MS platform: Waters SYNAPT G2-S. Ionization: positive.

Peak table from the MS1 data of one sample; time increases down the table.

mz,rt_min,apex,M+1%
826.634,12.06,3.7e2,-
782.572,12.06,3.7e2,-
761.575,12.06,3.6e2,-
813.602,12.06,3.2e2,82
551.634,12.08,8.9e2,-
538.360,12.08,7.5e2,-
726.539,12.08,4.7e2,-
621.447,12.08,3.8e2,-
733.532,12.08,3.6e2,-
751.575,12.10,1.1e3,-
719.523,12.10,6.4e2,-
747.569,12.10,3.7e2,-
856.684,12.10,3.6e2,-
827.720,12.10,3.6e2,-
473.312,12.10,3.6e2,-
837.771,12.10,3.5e2,-
544.462,12.10,3.5e2,-
822.756,12.13,1.0e3,-
556.406,12.13,9.7e2,-
803.653,12.13,8.7e2,49
355.287,12.13,7.5e2,-
706.501,12.13,7.3e2,-
864.677,12.13,4.8e2,-
834.755,12.13,4.5e2,-
228.204,12.13,4.4e2,-
756.637,12.13,4.2e2,71
788.643,12.13,4.1e2,-
820.653,12.13,3.8e2,-
843.735,12.13,3.6e2,-
664.514,12.13,3.4e2,-
751.568,12.14,1.0e3,-
505.183,12.14,8.7e2,34
732.511,12.14,7.9e2,45
809.575,12.14,6.5e2,60
457.268,12.14,5.5e2,-
846.711,12.14,4.9e2,-
326.381,12.14,4.5e2,-
897.743,12.14,4.4e2,-
774.605,12.14,4.1e2,-
735.541,12.14,4.0e2,-
